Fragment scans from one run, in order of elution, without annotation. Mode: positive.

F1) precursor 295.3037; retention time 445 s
79.0745 13, 81.0909 15, 95.1111 13, 99.1047 24, 107.1123 13, 121.1329 21, 133.1356 10, 135.1526 21, 151.1524 13, 179.1909 100, 180.1915 12, 259.2731 13, 277.2888 99, 278.2939 21

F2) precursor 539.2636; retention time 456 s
183.0812 13, 189.0521 15, 244.0596 16, 259.0978 21, 272.0546 18, 281.0779 100, 282.0827 24, 299.0887 17, 313.1392 14, 437.1941 16, 439.1883 18, 536.2438 17, 537.2423 21, 539.2579 25

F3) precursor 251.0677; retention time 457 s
135.0823 10, 136.9298 14, 180.0817 36, 181.0872 12, 184.1145 12, 194.0973 32, 195.0670 21, 195.1070 31, 205.0849 13, 210.1302 58, 220.1028 15, 234.1266 56, 235.1328 32, 251.0709 100

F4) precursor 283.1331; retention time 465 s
131.0484 19, 155.0819 6, 159.0383 8, 161.0619 6, 168.0442 11, 182.0985 5, 189.0551 51, 190.0577 7, 210.0680 6, 211.0706 7, 262.0746 59, 271.0815 100, 280.0862 38, 283.1326 29

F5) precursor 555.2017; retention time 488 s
187.0380 12, 203.0699 41, 215.0334 13, 215.0695 9, 245.0798 18, 257.0803 100, 258.0856 11, 259.0941 6, 313.1436 96, 314.1462 17, 327.1586 13, 487.1405 20, 488.1387 6, 555.2043 13

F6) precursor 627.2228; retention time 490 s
196.1117 8, 232.1000 11, 247.0844 8, 248.0943 48, 266.1548 11, 271.0976 9, 289.1213 100, 290.1263 37, 310.1075 7, 327.1590 42, 338.1018 14, 339.1050 8, 588.2560 8, 624.2750 15

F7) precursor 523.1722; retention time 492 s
163.0387 5, 164.0421 2, 175.0395 3, 177.0542 2, 177.1090 2, 229.0851 6, 265.0843 27, 266.0866 6, 266.1586 2, 281.0774 14, 282.0869 3, 313.1420 2, 342.2085 2, 523.1725 100

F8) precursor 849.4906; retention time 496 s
349.1436 11, 523.3394 100, 524.3433 33, 525.3474 6

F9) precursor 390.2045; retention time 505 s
181.0921 1, 189.0863 1, 201.0883 1, 218.0980 1, 288.1366 2, 311.1272 1, 327.1534 1, 330.1717 1, 331.0804 1, 349.0938 1, 349.1425 14, 350.1478 3, 351.1442 1, 390.2050 100

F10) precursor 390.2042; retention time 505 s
81.0718 1, 201.0870 2, 203.1040 1, 249.1671 1, 253.0837 1, 288.1330 2, 301.0357 1, 349.1404 27, 350.1391 4, 375.1902 1, 375.3086 1, 388.3036 1, 390.2054 100

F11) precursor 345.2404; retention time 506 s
81.0298 10, 109.1020 5, 125.0569 16, 137.0981 4, 159.1172 4, 207.1001 6, 227.0662 4, 241.1562 4, 243.1723 34, 303.0984 4, 324.1094 5, 329.1916 4, 343.2261 60, 345.2418 100

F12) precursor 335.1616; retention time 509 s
81.0687 15, 107.0846 20, 131.0845 13, 145.1074 12, 159.1154 15, 219.1029 18, 235.1659 13, 301.1562 13, 304.1729 12, 306.2039 14, 315.1031 20, 333.1641 13, 333.2464 16, 335.1641 100

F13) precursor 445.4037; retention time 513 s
81.0511 29, 125.0899 16, 133.1320 13, 145.1337 11, 241.2178 32, 285.1452 14, 285.2538 45, 286.2589 17, 343.3095 100, 344.3149 12, 403.2897 82, 404.2921 36, 443.2967 12, 445.4059 76

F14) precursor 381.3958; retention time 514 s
203.1350 21, 215.1770 7, 217.1575 11, 247.2198 8, 257.2085 44, 258.2109 9, 259.2261 39, 271.2304 14, 273.2473 12, 313.2997 100, 314.3025 16, 325.3055 8, 339.3279 16, 381.3966 56

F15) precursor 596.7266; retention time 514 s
83.0891 8, 119.1437 2, 145.1732 2, 183.2097 3, 196.2093 4, 215.1380 2, 215.2498 3, 245.2035 4, 257.2084 6, 313.3006 12, 493.5741 6, 537.6612 19, 538.6652 7, 596.7267 100

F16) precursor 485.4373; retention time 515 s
119.1450 6, 133.1672 9, 161.1758 11, 189.1487 22, 211.1786 6, 227.1820 16, 243.2223 100, 244.2262 25, 259.2270 10, 363.2681 11, 381.4672 21, 382.4717 6, 483.5872 14, 485.4382 78

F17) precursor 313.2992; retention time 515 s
155.1632 3, 183.1712 3, 187.1317 4, 203.1343 4, 215.1404 17, 215.1768 12, 229.1634 3, 229.2001 5, 239.1894 4, 257.2085 78, 258.2126 11, 271.2309 9, 313.2993 100

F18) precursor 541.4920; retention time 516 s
215.1423 7, 239.1899 20, 247.2210 8, 257.2096 24, 259.2253 8, 271.2327 10, 281.2215 15, 313.2996 100, 314.3036 18, 323.2898 5, 485.3990 34, 486.4061 13, 538.6624 6, 541.4930 27

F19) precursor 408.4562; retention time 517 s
86.0662 9, 121.0876 12, 147.1411 9, 152.1462 9, 173.1824 8, 180.1537 9, 187.1677 18, 188.1725 3, 230.2323 6, 246.2353 67, 247.2392 11, 408.4561 100

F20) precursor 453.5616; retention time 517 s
95.1335 21, 119.1437 31, 133.1665 17, 145.1730 24, 147.1875 38, 149.1718 26, 159.1956 43, 161.2113 45, 173.2204 26, 175.1999 17, 187.2406 36, 229.1985 63, 337.4171 17, 381.4692 100

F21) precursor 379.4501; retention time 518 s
203.1345 6, 215.1402 7, 215.1771 4, 217.1585 4, 217.2276 31, 229.1992 4, 257.2087 49, 259.2242 8, 271.2321 11, 313.2999 87, 314.3009 9, 325.3061 6, 377.4531 22, 379.4503 100

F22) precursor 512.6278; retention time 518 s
83.0900 100, 100.1246 40, 120.1039 37, 123.1416 21, 161.2117 27, 181.1776 26, 185.2239 21, 187.2419 21, 204.2041 34, 227.2882 18, 251.1903 20, 281.2147 15, 397.4690 26, 510.5977 18

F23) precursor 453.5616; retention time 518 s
119.1418 17, 121.1596 16, 131.1501 22, 145.1741 30, 147.1886 19, 157.1789 26, 159.1945 25, 161.2098 20, 171.2018 16, 183.2074 18, 197.2308 23, 229.2013 49, 363.4454 45, 381.4684 100

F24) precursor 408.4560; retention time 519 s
86.0662 5, 121.0879 35, 122.0932 3, 147.1411 4, 152.1447 6, 164.1510 4, 173.1822 4, 180.1553 16, 187.1688 11, 230.2326 8, 246.2346 53, 247.2382 8, 408.4567 100

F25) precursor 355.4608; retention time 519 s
81.1092 47, 93.1158 58, 95.1326 100, 97.1115 28, 105.1208 24, 113.1543 27, 119.1435 22, 121.1607 64, 133.1666 93, 145.1712 21, 147.1893 75, 159.1982 30, 165.2096 39, 173.2165 32

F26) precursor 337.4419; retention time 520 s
81.1106 61, 85.1078 35, 95.1329 100, 119.1435 28, 121.1259 19, 128.1682 18, 131.1479 23, 147.1900 20, 149.1698 25, 157.1797 25, 263.2982 55, 319.3781 20, 319.9942 19, 335.3895 19

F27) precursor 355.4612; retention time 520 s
79.0928 31, 81.1093 100, 91.1021 23, 93.1146 34, 95.1321 90, 107.1369 22, 119.1474 42, 121.1608 80, 133.1673 63, 145.1740 27, 147.1889 57, 151.1863 49, 284.1961 27, 339.2863 24

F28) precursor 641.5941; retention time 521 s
203.1344 24, 243.1858 10, 257.2067 7, 259.2274 11, 269.2136 6, 297.2585 5, 299.2785 9, 309.2667 8, 311.2835 10, 327.2893 5, 365.3538 4, 367.3724 7, 585.5063 10, 641.5948 100

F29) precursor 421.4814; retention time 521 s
95.1332 5, 99.0316 9, 133.1657 5, 155.0860 34, 183.1327 100, 184.1378 6, 227.1822 5, 229.2000 8, 243.2217 11, 419.4308 27

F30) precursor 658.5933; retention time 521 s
257.2107 10, 258.2030 17, 281.2149 9, 286.2122 52, 287.2191 9, 297.2196 9, 300.2350 67, 301.2430 31, 302.2509 45, 303.2574 10, 311.2813 9, 611.6675 10, 641.5901 15, 658.5916 100

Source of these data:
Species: Citrus sinensis
Instrument: maXis 4G
Preparation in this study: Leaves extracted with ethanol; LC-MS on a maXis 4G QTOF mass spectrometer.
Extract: ethanol
Method: maXis 4G LC-MS
Material: leaf
Study: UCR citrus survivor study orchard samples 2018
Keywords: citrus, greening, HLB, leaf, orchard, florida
